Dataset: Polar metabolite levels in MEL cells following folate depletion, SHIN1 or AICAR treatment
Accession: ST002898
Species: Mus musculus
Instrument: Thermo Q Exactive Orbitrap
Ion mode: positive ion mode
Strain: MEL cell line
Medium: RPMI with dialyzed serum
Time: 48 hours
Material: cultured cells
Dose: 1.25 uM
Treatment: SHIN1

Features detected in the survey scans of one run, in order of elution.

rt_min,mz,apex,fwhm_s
5.54,239.146,2.5e5,9
5.57,330.080,1.9e6,24
5.57,138.116,1.9e6,16
5.57,141.066,9.8e5,32
5.57,137.035,7.6e5,16
5.57,132.097,5.1e5,12
5.57,232.129,5.1e5,13
5.57,452.177,4.4e5,17
5.57,132.097,4.0e5,6
5.57,161.084,3.5e5,16
5.57,175.072,3.5e5,26
5.57,236.077,3.3e5,25
5.57,232.043,2.8e5,16
5.57,346.054,2.7e5,17
5.57,207.057,2.3e5,12
5.57,326.108,2.2e5,23
5.59,155.045,1.0e6,17
5.61,166.061,1.7e6,14
5.61,288.083,7.5e5,63
5.61,459.194,2.3e5,16
5.64,230.114,1.6e6,19
5.64,259.104,1.5e6,14
5.64,223.083,8.6e5,55
5.64,289.103,5.8e5,19
5.64,245.027,3.0e5,7
5.64,129.105,2.9e5,14
5.64,240.142,2.8e5,38
5.64,141.123,2.2e5,9
5.64,109.040,2.2e5,19
5.66,164.092,2.8e5,17
5.66,235.093,2.2e5,36
5.69,266.087,4.5e5,37
5.69,146.081,3.6e5,17
5.69,115.123,2.6e5,76
5.69,408.114,6.5e5,30
5.69,291.119,3.4e5,23
5.71,214.070,5.7e5,23
5.71,378.187,2.6e5,14
5.71,174.076,2.4e5,25
5.71,233.077,2.3e5,20
5.73,171.124,1.9e6,16
5.73,76.076,2.7e5,17
5.73,244.191,2.3e5,104
5.73,189.051,2.3e5,20
5.78,190.071,6.7e5,22
5.78,232.082,6.6e5,46
5.78,281.134,6.0e5,53
5.78,339.345,5.5e5,29
5.78,211.072,4.3e5,33
5.78,146.045,4.0e5,17
5.78,114.055,4.0e5,121
5.78,286.140,2.5e5,27
5.81,145.050,2.0e6,26
5.81,233.113,1.7e6,25
5.81,149.024,1.3e6,152
5.81,275.124,8.8e5,46
5.81,144.982,7.6e5,168
5.81,199.181,6.2e5,27
5.81,128.107,5.9e5,146
5.81,158.045,5.7e5,30
5.81,217.118,5.2e5,16
5.81,186.040,4.9e5,98
5.81,182.191,4.5e5,25
5.81,185.165,3.3e5,16
5.81,162.069,3.2e5,7
5.83,234.097,1.2e6,27
5.83,228.196,1.1e6,152
5.83,103.050,7.6e5,14
5.83,112.051,5.9e5,17
5.83,226.180,4.9e5,163
5.83,171.149,4.5e5,372
5.83,146.981,3.5e5,101
5.83,168.066,3.0e5,20
5.83,197.045,2.7e5,14
5.85,280.103,9.5e5,87
5.85,276.196,7.0e5,106
5.85,168.090,3.8e5,26
5.85,127.062,3.7e5,19
5.85,274.090,2.9e5,19
5.88,203.067,5.1e5,17
5.90,334.125,1.1e6,13
5.90,190.082,8.3e5,17
5.90,334.161,3.4e5,16
5.90,130.086,3.1e5,19
5.90,186.087,2.7e5,22
5.90,216.087,2.6e5,33
5.90,744.590,2.1e5,27
5.91,367.086,4.2e5,11
5.93,195.038,2.0e6,17
5.93,205.082,6.6e5,27
5.93,216.114,4.1e5,19
5.93,211.012,3.4e5,19
5.93,162.070,3.2e5,12
5.93,127.073,3.1e5,16
5.95,184.058,2.3e5,22
5.98,311.168,1.3e6,19
5.98,370.234,9.3e5,23
5.98,164.080,4.0e5,25
5.98,260.096,2.7e5,38
5.98,106.086,2.4e5,14
5.98,469.437,2.2e5,22
6.00,201.095,3.7e5,17
6.00,139.125,2.8e5,16
6.00,162.083,2.7e5,13
6.00,325.122,2.2e5,40
6.02,245.066,4.4e5,33
6.02,162.070,2.9e5,17
6.02,139.114,2.7e5,16
6.02,133.099,2.4e5,16
6.02,139.124,2.3e5,17
6.05,132.097,4.1e5,12
6.05,394.171,2.6e5,12
6.07,377.251,3.2e5,43
6.07,157.109,2.2e5,17
6.10,263.076,1.6e6,28
6.10,137.046,5.3e5,23
6.10,139.114,2.4e5,17
6.12,157.061,2.0e6,14
6.12,250.092,1.9e6,23
6.12,282.119,1.2e6,14
6.12,176.114,7.9e5,9
6.12,95.060,6.1e5,7
6.12,169.061,5.5e5,7
6.12,172.108,5.3e5,29
6.12,170.045,5.0e5,9
6.12,452.121,4.8e5,6
6.12,262.092,4.3e5,57
6.12,367.135,4.2e5,3
6.12,288.119,3.7e5,5
6.12,331.114,3.5e5,19
6.12,278.106,3.4e5,19
6.12,300.120,3.4e5,19
6.12,132.098,3.1e5,4
6.12,252.108,3.0e5,29
6.12,127.087,3.0e5,9
6.12,466.137,2.9e5,5
6.12,145.061,2.7e5,27
6.12,296.098,2.6e5,3
6.12,157.097,2.6e5,9
6.12,393.289,2.2e5,5
6.12,230.066,2.1e5,45
6.12,291.071,2.1e5,21
6.12,202.181,2.1e5,51
6.14,227.103,5.4e5,24
6.17,131.082,1.4e6,32
6.17,176.092,8.9e5,20
6.17,83.060,2.6e5,51
6.19,276.119,3.2e5,17
6.24,131.082,1.6e6,41
6.24,84.045,8.5e5,64
6.24,174.059,5.1e5,32
6.24,184.024,4.0e5,43
6.24,102.128,3.5e5,12
6.24,377.146,3.1e5,9
6.24,178.071,2.5e5,17
6.24,227.067,2.4e5,29
6.24,172.080,2.4e5,93
6.26,201.135,1.4e6,16
6.26,207.061,7.1e5,29
6.26,118.123,5.8e5,13
6.26,210.061,3.6e5,19
6.26,137.071,2.7e5,9
6.26,169.134,2.4e5,107
6.29,123.041,4.0e5,117
6.29,159.092,2.7e5,19
6.31,133.032,1.1e6,25
6.31,90.091,7.6e5,12
6.31,358.197,4.3e5,38
6.31,104.053,3.0e5,23
6.31,403.116,2.9e5,12
6.31,203.086,2.9e5,13
6.34,221.113,1.9e6,32
6.34,187.072,1.6e6,6
6.34,199.072,8.5e5,6
6.34,188.056,6.3e5,4
6.34,167.082,5.9e5,23
6.34,203.116,5.2e5,19
6.34,367.135,3.9e5,3
6.34,109.063,3.9e5,22
6.34,286.140,3.5e5,3
6.34,126.074,3.4e5,22
6.34,361.141,3.0e5,10
6.34,166.086,2.1e5,6
6.36,123.055,4.6e5,94
6.36,158.068,3.9e5,22
6.36,155.069,3.7e5,23
6.36,184.108,3.5e5,45
6.38,204.100,1.4e6,16
6.38,229.099,1.2e6,16
6.38,113.107,9.3e5,17
6.38,281.080,6.5e5,14
6.38,331.152,3.7e5,22
6.38,301.120,3.0e5,13
6.38,107.060,2.9e5,23
6.38,143.101,2.8e5,25
6.38,228.103,2.7e5,16
6.41,307.076,1.5e6,16
6.41,213.087,7.9e5,40
6.41,137.071,5.8e5,14
6.41,172.072,3.8e5,13
6.41,330.147,2.7e5,10
6.43,72.045,4.7e5,36
6.43,122.070,2.3e5,27
6.46,152.054,3.1e5,26
6.48,90.055,9.7e5,35
6.48,253.080,6.7e5,33
6.53,143.082,2.0e6,33
6.53,203.095,6.5e5,4
6.53,168.066,3.3e5,22
6.55,138.055,1.1e6,19
6.55,185.056,8.1e5,36
6.55,317.098,6.3e5,16
6.55,74.060,3.5e5,43
6.55,248.094,2.6e5,17
6.55,230.083,2.5e5,17
6.55,343.098,2.4e5,14
6.55,161.081,2.3e5,13
6.58,119.082,1.8e6,45
6.58,126.055,5.4e5,25
6.58,112.051,4.2e5,19
6.60,325.161,2.5e5,23
6.60,209.004,2.4e5,44
6.60,187.080,2.3e5,22
6.62,123.055,1.8e6,16
6.62,129.066,1.7e6,16
6.62,326.071,7.2e5,16
6.62,230.102,6.8e5,23
6.62,260.053,5.5e5,25
6.62,196.072,5.0e5,15
6.62,308.061,3.5e5,15
6.62,445.130,3.0e5,14
6.62,263.124,2.5e5,20
6.62,263.050,2.5e5,11
6.62,142.063,2.3e5,10
6.62,167.045,2.1e5,19
6.65,214.083,1.5e6,16
6.65,213.099,1.5e6,102
6.65,236.064,1.3e6,17
6.65,166.108,2.4e5,16
6.65,160.074,2.3e5,16
6.67,246.095,8.3e5,17
6.67,158.154,7.7e5,17
6.67,159.084,2.3e5,7
6.75,161.092,7.1e5,28
6.75,305.135,5.4e5,28
6.75,412.109,2.4e5,59
6.77,177.087,9.9e5,16
6.77,201.051,9.7e5,41
6.77,232.108,5.7e5,18
6.79,247.129,4.7e5,16
6.79,152.057,3.9e5,15
6.79,221.077,2.7e5,13
6.82,194.085,5.3e5,138
6.84,194.103,3.8e5,27
6.84,324.140,2.4e5,13
6.84,174.080,2.2e5,37
6.87,205.082,1.1e6,16
6.87,180.051,4.5e5,15
6.87,200.053,2.6e5,13
6.89,186.037,6.0e5,14
6.89,227.064,3.4e5,15
6.92,164.056,5.7e5,17
6.92,184.072,4.5e5,16
6.92,153.027,3.7e5,13
6.92,131.045,2.6e5,15
6.94,224.064,6.1e5,14
6.94,202.083,5.4e5,16
6.94,214.119,2.2e5,39
6.97,199.083,6.3e5,14
6.97,214.032,5.3e5,32
6.97,172.133,2.3e5,133
6.97,337.077,2.3e5,45
6.97,261.121,2.2e5,37
6.99,232.043,3.1e5,37
7.01,329.096,1.8e6,23
7.01,129.102,1.3e6,17
7.01,292.114,1.1e6,16
7.01,211.012,6.8e5,17
7.01,125.035,6.4e5,16
7.01,191.103,5.4e5,51
7.01,367.086,5.2e5,11
7.01,190.083,5.1e5,14
7.01,198.124,4.6e5,23
7.01,276.119,3.0e5,16
7.01,345.070,2.2e5,22
7.05,234.077,9.6e5,44
7.05,240.109,3.5e5,30
7.09,118.050,1.4e6,16
7.09,136.061,1.3e6,12
7.09,158.043,5.2e5,12
7.09,240.034,5.1e5,15
7.09,260.124,4.3e5,21
7.09,290.135,2.7e5,12
7.13,124.087,8.8e5,14
7.13,271.128,3.2e5,13
7.17,168.069,1.4e6,30
7.17,144.066,1.2e6,20
7.17,231.145,7.7e5,16
7.17,168.077,7.2e5,14
7.17,335.107,6.2e5,17
7.17,181.029,6.2e5,35
7.17,129.139,4.2e5,32
7.17,178.134,3.1e5,14
7.17,206.078,2.8e5,29
7.17,128.954,2.2e5,41
7.17,175.108,2.2e5,14
7.21,124.025,4.9e5,36
7.21,140.002,4.6e5,25
7.21,142.035,4.2e5,32
7.25,331.064,1.8e6,8
7.25,284.077,1.8e6,6
7.25,239.106,1.2e6,11
7.25,293.075,8.2e5,8
7.25,257.186,8.0e5,7
7.25,248.113,6.9e5,18
7.25,291.071,5.8e5,11
7.25,371.193,4.7e5,6
7.25,275.124,3.9e5,9
7.25,367.198,3.8e5,5
7.25,354.169,3.6e5,6
7.25,183.029,3.6e5,14
7.25,156.077,2.4e5,27
7.25,347.038,2.3e5,6
7.27,310.113,1.3e6,9
7.27,268.103,5.3e5,31
7.27,359.059,3.5e5,7
7.27,411.125,3.0e5,7
7.27,274.054,2.9e5,7
7.27,341.182,2.4e5,6
7.28,72.081,2.0e6,14
7.28,143.034,2.0e6,9
7.28,228.098,2.0e6,11
7.28,187.108,1.6e6,11
7.28,214.083,1.5e6,9
7.28,289.103,1.2e6,8
7.28,205.119,1.2e6,14
7.28,193.083,1.1e6,7
7.28,261.144,1.0e6,8
7.28,171.040,9.4e5,14
7.28,261.072,9.0e5,20
7.28,319.114,8.7e5,8
7.28,139.050,8.6e5,11
7.28,234.061,8.3e5,11
7.28,123.097,8.3e5,11
7.28,305.098,7.7e5,8
7.28,158.045,7.7e5,16
7.28,208.082,7.2e5,11
7.28,252.071,7.2e5,9
7.28,287.088,7.0e5,9
7.28,266.087,6.9e5,9
7.28,374.106,6.4e5,7
7.28,333.093,6.4e5,9
7.28,213.087,5.7e5,16
7.28,334.113,5.7e5,8
7.28,202.035,5.6e5,9
7.28,233.003,5.5e5,14
7.28,164.056,5.4e5,11
7.28,245.077,5.4e5,9
7.28,277.103,5.2e5,9
7.28,233.077,5.2e5,11
7.28,346.076,5.2e5,8
7.28,170.093,5.1e5,9
7.28,316.103,5.0e5,9
7.28,134.045,4.9e5,11
7.28,243.098,4.8e5,11
7.28,288.071,4.8e5,8
7.28,324.092,4.8e5,9
7.28,301.128,4.5e5,6
7.28,298.113,4.3e5,8
7.28,296.098,4.2e5,7
7.28,226.071,4.0e5,7
7.28,304.150,3.9e5,8
7.28,327.167,3.9e5,6
7.28,221.077,3.8e5,14
7.28,295.114,3.7e5,7
7.28,338.108,3.6e5,8
7.28,345.093,3.4e5,6
7.28,194.048,3.4e5,16
7.28,188.056,3.4e5,11
7.28,315.082,3.4e5,10
7.28,424.109,3.3e5,8
7.28,184.072,3.2e5,9
7.28,172.024,3.1e5,9
7.28,308.098,3.1e5,10
7.28,301.103,3.0e5,7
7.28,318.082,3.0e5,7
7.28,344.059,2.9e5,9
7.28,321.093,2.9e5,11
7.28,113.035,2.8e5,9
7.28,362.072,2.8e5,9
7.28,109.040,2.7e5,9
7.28,326.108,2.6e5,15
7.28,245.113,2.6e5,11
7.28,292.103,2.6e5,9
7.28,392.082,2.6e5,7
7.28,273.072,2.5e5,11
7.28,324.129,2.5e5,10
7.28,342.103,2.5e5,11
7.28,345.045,2.4e5,3
7.28,364.087,2.4e5,10
